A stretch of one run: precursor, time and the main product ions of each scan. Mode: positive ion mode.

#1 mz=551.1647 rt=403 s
peak_mz: 105.029 149.052 150.056 193.077
Abund: 112 999 89 63

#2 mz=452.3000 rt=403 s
peak_mz: 89.055 101.089 105.028 107.065 111.039 127.068 145.115 149.053 155.062 156.065 157.078 163.067 163.126 173.072 217.099 255.147 317.179 331.135
Abund: 89 69 247 128 94 63 376 74 999 133 236 103 358 144 190 60 249 326

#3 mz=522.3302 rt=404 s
peak_mz: 86.093 104.102 105.028 124.993 149.054 163.068 184.064 185.067 339.275 348.097 362.111 503.109 504.123 504.321 522.330
Abund: 68 266 155 58 46 152 999 64 42 48 62 85 51 49 205

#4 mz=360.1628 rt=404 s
peak_mz: 105.028 106.032 163.067 164.070 197.003 215.012
Abund: 984 68 999 89 67 104

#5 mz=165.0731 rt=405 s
peak_mz: 77.035 95.045 105.030 106.033
Abund: 219 327 999 145

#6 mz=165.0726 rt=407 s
peak_mz: 77.035 95.044 105.030 106.033
Abund: 245 338 999 151

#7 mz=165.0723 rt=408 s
peak_mz: 77.035 95.044 105.030 106.032
Abund: 228 309 999 134

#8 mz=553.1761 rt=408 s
peak_mz: 105.028 106.042 133.078 149.052 150.055 163.067 164.071 189.104 193.077 293.194 333.077 334.078 335.078 362.111 431.145 432.147 503.115 553.177
Abund: 98 45 16 283 30 78 15 12 20 15 223 37 12 12 150 33 20 999

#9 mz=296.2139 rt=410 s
peak_mz: 79.049 81.029 81.065 91.051 93.064 95.044 95.080 107.080 109.059 109.095 119.078 121.095 133.094 151.103 165.118 197.002 215.011 277.199
Abund: 250 827 364 374 543 737 384 405 256 370 247 252 338 999 620 615 767 247

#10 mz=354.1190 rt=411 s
peak_mz: 95.044 105.027 106.029 121.094 161.122 163.066 164.071 303.058
Abund: 54 999 109 44 41 341 42 67

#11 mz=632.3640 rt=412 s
peak_mz: 89.055 102.062 121.058 124.073 133.078 144.069 147.072 163.067 165.081 177.103 221.127 247.192 291.216 337.185 365.115 407.182 451.205 495.227
Abund: 564 261 434 227 999 130 156 160 193 498 143 448 298 139 147 186 186 131

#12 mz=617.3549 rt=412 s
peak_mz: 87.039 89.055 102.062 121.058 124.074 133.079 144.069 146.086 147.072 154.078 165.081 177.102 247.191 291.216 407.183 438.333 451.205 495.230
Abund: 135 676 233 438 256 999 154 130 142 136 215 428 404 255 179 139 219 170

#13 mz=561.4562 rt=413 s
peak_mz: 89.055 95.080 102.063 109.095 121.058 124.074 133.079 165.082 177.102 247.192 291.216 307.246 321.262 405.351 419.365 463.353 543.448 561.456
Abund: 140 72 55 62 168 64 235 58 77 108 57 106 72 72 90 79 111 999

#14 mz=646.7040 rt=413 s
peak_mz: 87.040 89.055 102.062 121.058 124.073 133.078 144.069 147.072 155.092 165.082 166.082 177.101 221.126 247.192 291.216 407.182 451.207 495.228
Abund: 100 566 232 343 213 999 173 163 106 155 136 455 157 443 261 208 217 160

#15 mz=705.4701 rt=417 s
peak_mz: 87.047 89.063 102.071 121.068 124.084 133.090 144.081 147.084 155.104 165.096 177.117 247.213 291.241 365.147 366.150 702.436 702.939 703.441
Abund: 129 554 173 353 243 999 141 167 137 199 476 599 415 626 128 716 525 263

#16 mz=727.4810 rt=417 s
peak_mz: 89.062 102.071 121.068 124.084 133.090 144.081 146.098 147.085 155.104 165.096 166.097 177.117 247.213 291.241 451.244 724.449 724.953 725.456
Abund: 516 166 297 226 999 157 128 139 153 223 133 477 587 454 133 828 668 365

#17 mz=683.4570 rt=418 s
peak_mz: 89.063 102.071 121.068 124.084 133.090 146.099 147.085 155.104 165.096 166.096 177.117 221.145 247.213 291.240 451.243 680.421 680.924 681.427
Abund: 510 189 334 234 999 125 136 143 191 101 425 113 532 373 101 695 513 270

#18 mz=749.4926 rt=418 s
peak_mz: 89.063 102.071 121.068 124.084 133.090 144.082 146.098 147.085 165.096 166.096 177.118 247.213 291.241 407.217 451.243 746.463 746.965 747.469
Abund: 485 182 244 214 999 206 130 154 174 173 502 560 454 139 160 821 711 377

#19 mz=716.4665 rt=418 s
peak_mz: 87.047 89.063 121.068 131.074 133.090 144.081 147.085 165.096 166.096 177.118 188.108 221.145 247.213 291.240 407.216 451.243 495.271 691.415
Abund: 121 619 233 113 999 267 150 154 203 535 122 124 704 513 291 330 209 147

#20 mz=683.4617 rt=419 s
peak_mz: 87.048 89.064 102.072 121.070 124.086 133.091 144.083 147.086 155.106 165.098 177.119 247.216 291.244 407.221 451.250 680.430 680.932 681.434
Abund: 121 575 201 414 224 992 155 182 139 198 466 541 406 119 157 999 724 384

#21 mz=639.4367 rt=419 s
peak_mz: 87.048 89.064 102.072 121.070 124.086 133.091 146.100 147.087 155.106 165.097 177.120 247.216 291.244 451.248 636.402 636.903 637.405 637.905
Abund: 109 532 208 461 260 973 121 155 157 227 446 572 346 124 999 744 374 117

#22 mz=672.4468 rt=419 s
peak_mz: 87.048 89.064 121.070 133.091 144.083 147.087 165.098 166.098 177.119 188.111 221.148 247.216 248.220 291.244 407.222 451.248 495.277 647.393
Abund: 114 538 249 999 269 168 170 165 461 101 116 640 123 467 307 340 238 127

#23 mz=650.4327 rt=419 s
peak_mz: 85.105 89.064 121.069 133.091 144.083 147.086 165.097 166.097 177.120 221.147 247.216 248.219 291.244 363.194 407.221 451.249 495.277 625.381
Abund: 124 703 323 999 257 236 224 195 519 137 760 163 506 140 315 390 327 122

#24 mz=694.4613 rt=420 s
peak_mz: 89.064 121.069 133.091 144.083 147.086 149.101 165.098 166.097 177.119 221.148 247.216 291.244 407.222 451.250 495.278 669.406 669.907 691.429
Abund: 631 246 999 282 184 131 173 231 498 136 622 574 302 352 231 209 151 162

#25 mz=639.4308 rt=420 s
peak_mz: 89.064 102.072 121.070 124.086 133.091 144.083 147.087 165.098 166.098 177.119 247.216 291.244 407.222 451.249 636.402 636.903 637.404 637.904
Abund: 456 128 359 157 730 126 142 152 111 285 432 233 110 138 999 647 336 96

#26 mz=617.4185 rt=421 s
peak_mz: 89.063 102.072 121.070 124.086 133.091 144.083 147.087 165.098 166.098 177.120 247.216 291.244 407.222 451.250 614.388 614.890 615.392 615.893
Abund: 388 110 327 135 559 102 127 149 84 292 372 214 85 105 999 626 315 95

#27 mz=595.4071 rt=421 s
peak_mz: 85.105 89.064 102.073 121.069 124.086 133.091 144.083 147.086 165.097 177.119 247.216 291.244 407.220 451.250 592.373 592.875 593.377 593.878
Abund: 80 373 128 362 143 591 100 149 164 240 404 203 95 106 999 646 345 80

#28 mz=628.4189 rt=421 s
peak_mz: 85.105 89.064 121.070 133.091 144.083 147.086 165.098 166.098 177.119 221.147 247.216 248.218 291.244 292.249 407.221 451.248 495.276 603.366
Abund: 141 651 401 999 252 202 228 195 533 156 716 156 495 128 373 427 275 182

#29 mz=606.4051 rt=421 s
peak_mz: 89.064 121.070 133.091 144.083 147.086 149.102 165.097 166.097 177.120 247.216 248.220 291.245 363.192 365.152 407.221 451.249 495.277 539.304
Abund: 629 398 999 327 221 157 256 171 469 892 162 488 148 147 424 490 317 137

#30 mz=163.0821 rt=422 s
peak_mz: 77.043 95.053 105.016 105.039 106.043
Abund: 159 342 49 999 67

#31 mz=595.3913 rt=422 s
peak_mz: 89.063 102.072 121.070 133.092 144.083 147.087 165.098 166.098 177.119 247.216 291.243 407.221 451.249 592.373 592.875 593.377 593.878 595.383
Abund: 69 23 72 118 23 30 35 21 56 74 38 24 28 223 155 77 21 999

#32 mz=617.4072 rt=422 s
peak_mz: 89.064 102.072 121.070 124.086 133.091 144.083 149.102 165.097 166.097 177.119 247.216 291.245 319.238 407.221 451.248 614.387 614.890 615.392
Abund: 359 133 309 122 588 137 120 152 112 264 354 189 289 134 136 999 668 323

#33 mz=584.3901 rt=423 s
peak_mz: 85.105 89.064 121.070 133.091 144.082 147.087 149.103 165.097 177.120 241.227 247.216 291.244 363.194 407.221 451.247 495.277 559.341 581.359
Abund: 142 608 436 999 198 249 223 182 442 142 533 306 156 363 325 290 150 305

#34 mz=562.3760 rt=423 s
peak_mz: 89.064 105.038 121.070 133.092 147.086 149.066 149.102 163.082 165.097 177.119 227.136 247.216 291.245 363.194 371.260 407.221 451.251 495.276
Abund: 875 237 796 999 335 721 277 709 351 655 460 888 574 259 251 466 496 418

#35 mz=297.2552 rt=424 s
peak_mz: 67.058 81.075 91.058 93.074 95.089 107.090 109.105 121.106 123.123 127.117 135.123 149.139 155.149 169.130 169.165 170.133 183.146 251.247
Abund: 73 216 77 100 428 112 223 106 73 97 157 71 219 999 196 107 443 118

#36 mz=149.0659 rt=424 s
peak_mz: 77.043 95.054 96.055 105.039 106.041 149.065
Abund: 203 297 41 999 83 151

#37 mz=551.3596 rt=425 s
peak_mz: 89.064 121.070 124.087 133.092 144.083 147.087 149.102 165.098 177.120 247.216 291.245 407.226 451.249 548.346 548.848 549.345 549.674 551.357
Abund: 104 118 42 146 34 48 35 31 50 68 40 32 43 205 170 111 28 999

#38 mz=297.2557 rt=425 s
peak_mz: 67.058 79.058 81.074 93.074 95.090 107.090 109.106 113.065 121.106 135.123 141.134 153.134 169.130 169.166 170.171 183.146 184.150 251.248
Abund: 43 49 171 93 318 56 148 41 73 70 55 59 84 322 41 999 103 148

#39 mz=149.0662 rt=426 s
peak_mz: 77.042 95.054 105.007 105.039 106.041 149.067
Abund: 347 259 46 999 143 105

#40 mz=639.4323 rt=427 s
peak_mz: 89.064 121.070 133.092 144.084 147.087 165.101 166.099 177.121 247.218 291.247 353.217 371.229 407.224 451.251 636.408 636.908 637.419 639.435
Abund: 29 27 47 15 16 16 13 22 25 14 13 12 10 11 43 31 30 999

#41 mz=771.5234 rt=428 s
peak_mz: 89.064 121.072 133.093 144.084 165.101 166.100 177.121 247.217 261.234 291.248 305.261 363.197 768.497 768.556 768.995 769.406 769.507 771.523
Abund: 48 11 75 11 12 19 41 14 23 13 11 10 16 15 15 14 21 999

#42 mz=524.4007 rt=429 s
peak_mz: 104.113 125.007 184.084 185.087 341.324 524.402
Abund: 236 51 999 56 56 223

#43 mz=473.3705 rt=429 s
peak_mz: 85.107 89.065 105.039 121.072 133.094 135.088 207.067 218.113 221.056 233.089 251.097 340.295 381.333 427.345 428.348 450.307 471.322 473.372
Abund: 7 22 8 18 27 8 9 7 12 8 12 12 18 40 14 9 11 999

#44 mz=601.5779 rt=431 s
peak_mz: 135.125 139.120 149.142 153.137 157.132 163.158 167.153 177.175 181.170 185.165 195.186 199.182 247.257 248.261 265.269 266.272 283.281 284.284
Abund: 100 113 110 131 75 96 110 79 100 76 91 78 427 89 751 152 999 196

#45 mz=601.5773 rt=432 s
peak_mz: 135.125 139.120 149.142 153.137 157.132 163.158 167.153 171.148 177.175 181.170 195.186 199.181 247.257 248.261 265.269 266.272 283.281 284.284
Abund: 102 114 118 134 82 105 117 79 84 101 92 80 435 95 736 150 999 194

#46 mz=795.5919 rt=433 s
peak_mz: 89.065 133.093 177.122 792.642 793.523 793.577 794.026 795.592
Abund: 8 14 6 5 11 19 6 999

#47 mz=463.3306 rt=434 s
peak_mz: 71.090 85.107 87.051 89.066 133.093 156.083 163.086 177.123 207.062 289.181 333.204 377.238 419.246 433.217 460.362 461.239 461.314 463.330
Abund: 12 20 11 65 71 12 11 47 11 13 15 11 12 19 16 12 27 999

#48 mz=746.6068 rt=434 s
peak_mz: 85.107 89.065 113.139 117.099 127.155 133.093 134.096 177.122 178.126 221.151 265.181 271.280 315.308 547.364 729.579 730.579 743.484 746.606
Abund: 90 450 70 101 74 999 86 521 64 141 66 79 90 74 302 100 64 618

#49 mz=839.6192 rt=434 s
peak_mz: 133.093 177.121 836.674 837.600 839.620
Abund: 17 8 9 13 999

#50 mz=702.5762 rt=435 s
peak_mz: 85.106 89.065 99.123 113.139 117.098 127.155 131.078 133.093 177.122 221.150 265.179 271.277 315.307 365.156 503.336 685.548 686.551 702.577
Abund: 109 499 59 87 86 82 60 999 520 152 67 63 69 106 104 256 95 404

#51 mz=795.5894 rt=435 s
peak_mz: 89.064 133.093 792.638 793.570 795.590
Abund: 7 12 6 11 999

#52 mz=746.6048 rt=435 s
peak_mz: 85.106 87.051 89.065 113.139 117.097 127.156 133.093 134.097 175.107 177.122 178.126 221.150 265.180 271.277 315.308 729.578 730.583 746.607
Abund: 110 73 519 96 109 78 999 92 63 537 57 177 69 70 101 281 108 648

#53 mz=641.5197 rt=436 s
peak_mz: 71.090 85.107 89.065 113.139 121.070 133.093 149.068 163.086 177.122 221.150 261.237 339.240 340.240 357.252 375.263 459.303 639.443 639.923
Abund: 73 139 584 74 73 999 85 116 502 74 84 95 57 164 66 57 802 119

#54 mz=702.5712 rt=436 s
peak_mz: 71.090 85.105 89.065 99.121 113.139 117.096 127.153 133.092 134.096 177.121 221.150 271.278 315.305 365.154 503.330 685.545 686.546 702.570
Abund: 79 105 542 59 79 90 65 999 97 523 113 67 91 73 79 266 78 398

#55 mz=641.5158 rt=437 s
peak_mz: 85.106 89.064 113.138 117.096 121.071 127.154 133.093 149.068 163.084 175.104 177.120 221.151 261.235 315.306 357.247 375.261 639.438 639.922
Abund: 158 616 70 72 55 57 999 54 103 54 448 101 53 57 73 67 510 97

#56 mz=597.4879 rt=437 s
peak_mz: 71.090 85.106 87.049 89.064 90.068 133.092 134.097 149.066 163.084 177.121 221.150 233.090 299.274 381.116 415.276 479.189 595.410 595.893
Abund: 77 120 75 603 64 999 101 209 156 500 78 221 71 257 71 119 730 79

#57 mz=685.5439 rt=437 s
peak_mz: 85.106 87.050 89.065 111.120 113.138 117.098 127.154 133.092 134.096 175.106 177.121 178.125 183.220 221.151 227.247 503.331 683.456 683.942
Abund: 66 85 489 45 51 66 55 999 71 59 391 52 43 95 48 45 348 81

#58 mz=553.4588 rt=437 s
peak_mz: 71.091 85.106 89.064 90.067 99.122 113.138 127.152 131.076 133.092 134.096 177.121 184.083 221.148 289.178 327.219 333.207 371.247 551.383
Abund: 75 166 630 46 62 55 52 47 953 62 361 101 63 48 52 49 89 999

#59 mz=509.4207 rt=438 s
peak_mz: 71.088 85.104 89.063 90.067 97.104 107.073 111.119 127.151 133.090 134.092 177.119 283.185 327.213 333.197 340.230 375.209 377.222 507.345
Abund: 121 249 890 64 70 56 61 61 969 103 423 83 92 78 115 59 62 999

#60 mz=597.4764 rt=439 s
peak_mz: 71.090 85.105 87.047 89.063 97.104 111.122 113.137 117.095 127.151 133.090 134.092 177.118 178.122 221.146 233.085 340.230 415.265 595.399
Abund: 60 203 64 653 46 58 62 80 59 999 85 498 56 115 47 55 66 335

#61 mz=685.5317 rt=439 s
peak_mz: 71.089 85.104 87.046 89.063 99.120 113.135 117.093 127.152 133.090 134.093 175.103 177.118 183.216 221.146 271.275 355.296 683.447 683.933
Abund: 56 140 47 533 66 84 82 69 999 82 46 469 62 101 56 57 213 58

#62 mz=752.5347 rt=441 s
peak_mz: 751.531 752.535
Abund: 999 385

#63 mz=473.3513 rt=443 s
peak_mz: 85.104 87.046 89.062 117.091 124.084 133.088 177.113 233.074 251.084 277.101 450.295 471.342 473.353
Abund: 6 6 21 6 7 18 8 5 6 8 7 8 999

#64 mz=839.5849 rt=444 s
peak_mz: 89.062 133.088 177.115 835.622 836.639 839.585
Abund: 7 12 8 5 8 999

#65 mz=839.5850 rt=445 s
peak_mz: 89.062 133.088 177.115 501.268 836.637 839.586
Abund: 7 13 6 6 9 999

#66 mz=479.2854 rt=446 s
peak_mz: 89.062 133.088 137.002 147.023 191.014 193.065 200.998 219.009 220.013 237.019 275.072 293.083 349.148
Abund: 59 80 494 45 188 52 105 999 75 108 60 103 58

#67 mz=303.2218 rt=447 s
peak_mz: 71.015 89.025 145.088
Abund: 239 999 192

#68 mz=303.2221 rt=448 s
peak_mz: 71.015 89.025 99.010 145.088
Abund: 203 999 49 193

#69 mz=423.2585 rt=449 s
peak_mz: 134.987 152.998 162.982 180.993 181.996 199.004 237.056
Abund: 117 464 353 999 43 150 44

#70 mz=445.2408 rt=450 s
peak_mz: 179.071 259.039 315.102 333.114 389.177 443.342 445.241
Abund: 113 97 125 81 174 999 381

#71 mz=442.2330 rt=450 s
peak_mz: 152.997 162.982 177.031 179.071 180.993 217.977 230.157 246.010 259.039 274.042 277.050 287.107 315.103 333.114 343.171 371.166 389.177 390.179
Abund: 104 92 145 653 404 153 90 131 577 91 111 158 649 449 169 172 999 84

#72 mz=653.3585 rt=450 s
peak_mz: 89.062 133.088 177.115 217.979 230.157 246.009 274.042 302.074 330.105 358.138 386.169 386.671 414.200 414.704 441.283 442.233 442.734 445.241
Abund: 107 215 86 209 204 501 773 999 973 745 653 280 587 173 112 644 323 98

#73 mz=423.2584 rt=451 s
peak_mz: 134.986 152.997 162.982 180.993 181.996 199.004 237.056
Abund: 126 494 366 999 42 149 41

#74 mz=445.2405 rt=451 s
peak_mz: 389.177 443.343 445.241
Abund: 53 999 112

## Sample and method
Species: Homo sapiens
Mass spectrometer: maXis
Preparation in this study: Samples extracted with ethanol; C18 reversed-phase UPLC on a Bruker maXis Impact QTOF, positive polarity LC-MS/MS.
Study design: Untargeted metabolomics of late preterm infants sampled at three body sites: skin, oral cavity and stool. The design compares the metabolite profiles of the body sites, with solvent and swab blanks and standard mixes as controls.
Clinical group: healthy late preterm infant
Method: C18 RP-UPLC maXis Impact positive mode
Material: feces
